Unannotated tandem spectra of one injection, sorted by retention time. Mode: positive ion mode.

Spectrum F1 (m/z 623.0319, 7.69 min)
289.9421 5
331.9533 8
351.9599 7
393.9698 21
413.9749 13
415.9715 12
455.9872 16
457.9835 5
475.9925 19
477.9883 36
540.0067 86
541.0079 11
558.0170 29
623.0320 100

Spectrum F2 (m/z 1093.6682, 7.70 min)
247.1289 10
447.2341 10
601.3378 15
753.4583 10
761.4621 10
931.5797 12
933.5563 30
934.5475 17
947.5600 10
1005.5781 15
1006.5889 10
1059.6586 10
1091.6492 11
1093.6646 100

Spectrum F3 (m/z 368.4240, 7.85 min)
128.0372 1
145.1063 2
149.1263 1
184.0738 2
192.1487 2
200.2385 16
228.2655 4
256.3091 2
314.3143 1
324.3293 1
340.3476 1
350.3536 1
366.4016 4
368.4234 100

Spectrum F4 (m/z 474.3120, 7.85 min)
97.0670 2
230.0924 3
250.0640 37
251.0690 6
306.1264 84
307.1302 13
346.0585 3
359.2064 2
362.1870 100
363.1890 28
364.1989 5
418.2504 15
419.2587 6

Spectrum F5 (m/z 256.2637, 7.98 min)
95.0886 4
97.0993 4
98.1025 4
102.0969 4
135.0780 5
135.1161 5
140.0383 4
143.0709 4
173.0966 4
179.1135 4
200.0812 5
238.2550 31
239.2566 10
256.2618 100

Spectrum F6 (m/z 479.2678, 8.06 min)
121.1056 15
140.0590 12
168.1724 9
173.1250 9
182.2062 11
187.0697 11
228.2793 17
247.1610 12
249.1073 12
263.1471 10
312.2878 12
479.2638 100

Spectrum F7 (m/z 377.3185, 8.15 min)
95.0892 10
142.0788 14
149.1349 24
157.1042 100
158.1035 10
159.1181 54
171.1149 14
172.1214 9
209.1359 9
211.1514 10
223.1485 13
251.1796 9
252.1852 9
377.3158 29

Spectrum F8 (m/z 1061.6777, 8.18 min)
449.2475 14
589.3345 22
629.3685 17
667.3809 14
699.4506 13
741.4553 21
755.4930 21
811.4984 16
813.4864 17
901.5710 22
902.5731 15
973.5847 52
974.5944 40
1061.6763 100

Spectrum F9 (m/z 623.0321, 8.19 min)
331.9539 9
351.9597 9
353.9571 6
393.9697 21
413.9757 15
415.9705 14
455.9858 20
475.9940 21
477.9884 35
478.9862 7
540.0056 100
541.0090 11
558.0151 33
623.0325 95

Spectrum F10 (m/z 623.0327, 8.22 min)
289.9435 7
331.9528 11
351.9585 9
393.9694 21
413.9736 13
415.9716 13
455.9871 21
457.9864 6
475.9932 21
477.9884 40
540.0051 98
541.0068 13
558.0161 26
623.0324 100

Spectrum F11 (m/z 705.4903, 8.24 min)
184.0746 65
207.0998 26
263.1254 38
391.2403 22
423.2348 31
435.2347 23
463.2643 61
487.2652 100
488.2672 20
557.3441 30
575.3552 59
576.3589 21
617.4020 43
618.4070 18

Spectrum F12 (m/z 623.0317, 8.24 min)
289.9433 7
331.9535 12
351.9595 9
353.9574 6
393.9694 21
413.9768 14
415.9716 13
455.9871 18
475.9929 19
477.9889 37
540.0061 98
541.0094 10
558.0168 30
623.0327 100

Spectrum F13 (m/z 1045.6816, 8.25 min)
333.2102 15
536.6093 41
587.3486 25
589.3391 18
603.3804 18
629.3729 18
645.3730 16
715.4602 21
755.4733 17
867.5547 24
883.5723 19
957.5914 46
958.6093 26
1045.6799 100

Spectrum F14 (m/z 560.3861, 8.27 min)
184.8910 2
197.0340 2
219.1714 3
291.0785 6
347.1402 31
348.1406 4
403.2006 100
404.2062 27
405.2012 3
459.2648 42
460.2632 12
461.2618 2
515.3270 13
516.3241 7

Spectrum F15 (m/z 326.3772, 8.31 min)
107.0916 4
123.0451 3
125.0444 3
137.1315 3
139.0787 3
157.1054 3
173.1282 4
201.1878 3
280.2923 3
282.2719 3
284.3274 7
324.3232 10
324.3630 4
326.3765 100

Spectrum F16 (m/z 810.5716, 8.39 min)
146.9849 94
184.0777 43
201.0397 70
202.0448 38
203.0514 59
207.9998 30
313.1274 33
348.2863 49
418.3291 33
432.3434 30
610.3917 44
611.3899 28
664.3983 39
810.5679 100

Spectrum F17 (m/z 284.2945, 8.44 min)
95.0924 1
97.1077 2
98.1040 2
111.1242 1
112.1163 1
126.1314 1
182.1908 1
196.2096 1
224.2384 1
238.2561 1
266.2839 14
267.2589 1
267.2871 4
284.2937 100

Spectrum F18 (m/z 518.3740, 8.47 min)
249.0668 11
270.3146 3
305.1309 27
306.1303 13
361.1905 100
362.1944 23
363.1979 3
417.1862 3
417.2542 35
418.2537 9
419.2682 2
473.3143 11
474.3153 3

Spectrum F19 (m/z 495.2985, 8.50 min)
109.1089 7
111.1193 5
267.2819 6
268.3015 10
270.3080 8
311.2942 5
318.8108 6
352.3900 16
440.8341 6
455.3433 10
492.5535 5
493.3681 6
493.5465 12
495.2951 100

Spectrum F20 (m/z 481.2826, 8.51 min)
254.2946 2
256.3008 4
257.2320 2
279.1143 2
284.3318 3
328.3517 4
340.4117 4
361.8451 2
392.4351 2
438.5007 2
464.4432 2
479.4951 2
481.2823 100

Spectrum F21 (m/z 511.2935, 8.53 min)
256.3007 6
284.3262 2
356.3854 3
508.5797 100
509.5835 63
511.2921 99

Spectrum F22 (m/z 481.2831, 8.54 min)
124.0470 13
152.1491 12
171.1617 11
197.1314 12
225.1641 11
228.2266 11
233.0847 11
254.2836 11
256.3058 13
284.3271 17
317.1487 11
328.3576 16
439.3411 12
481.2816 100

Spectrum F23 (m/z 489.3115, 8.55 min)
147.1181 7
189.0325 5
245.0927 3
265.0636 66
266.0661 10
321.1242 100
322.1255 12
361.1830 5
362.1451 3
377.1869 63
378.1889 26
433.2368 7
487.3510 4
487.4100 8

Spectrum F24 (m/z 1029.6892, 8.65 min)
317.2111 22
335.2196 22
629.3639 27
630.3664 20
643.3757 23
669.3986 25
781.4882 33
782.4922 20
795.5004 29
853.5027 32
854.5093 28
941.6027 100
942.6002 53
1029.6868 93

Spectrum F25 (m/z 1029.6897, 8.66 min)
317.2053 32
557.3406 36
627.3806 33
629.3698 30
643.3800 41
669.3962 26
683.4426 37
699.4707 37
717.4608 27
757.4811 26
781.4885 31
941.6057 100
942.6008 64
1029.6891 88

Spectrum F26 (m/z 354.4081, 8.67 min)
101.0873 1
107.0941 1
111.0881 1
114.0924 1
136.1235 1
171.1045 1
270.2607 1
284.2929 4
285.2981 1
312.2743 1
312.3257 17
313.3262 3
352.3960 4
354.4084 100

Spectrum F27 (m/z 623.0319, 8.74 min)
289.9416 6
331.9554 10
351.9599 11
393.9710 20
413.9767 12
415.9718 12
455.9853 16
475.9912 25
477.9889 38
540.0053 93
541.0076 12
558.0184 32
620.7046 15
623.0335 100

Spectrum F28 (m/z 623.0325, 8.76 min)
331.9523 10
351.9614 6
393.9702 19
413.9781 11
415.9716 13
455.9841 15
457.9807 6
475.9932 19
477.9891 35
540.0048 94
541.0095 13
558.0161 29
620.7045 11
623.0309 100

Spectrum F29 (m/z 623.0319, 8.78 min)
289.9437 7
331.9541 13
351.9593 10
393.9699 19
413.9760 14
415.9714 13
455.9866 20
475.9927 23
477.9897 44
540.0056 100
541.0106 12
558.0163 33
620.7045 12
623.0326 97

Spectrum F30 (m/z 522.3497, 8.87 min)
95.0931 29
113.1358 28
217.1233 29
239.2359 50
253.0518 29
256.3029 35
267.2639 32
268.3008 85
269.3052 57
270.3162 83
296.3251 37
309.1020 32
520.5309 30
520.5775 100

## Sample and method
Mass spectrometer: impact
Study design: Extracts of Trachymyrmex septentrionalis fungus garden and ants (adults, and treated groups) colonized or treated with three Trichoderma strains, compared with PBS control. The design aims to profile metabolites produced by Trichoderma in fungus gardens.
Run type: blank
Project: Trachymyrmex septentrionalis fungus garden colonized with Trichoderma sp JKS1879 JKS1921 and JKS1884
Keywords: Fungus garden, Trichoderma
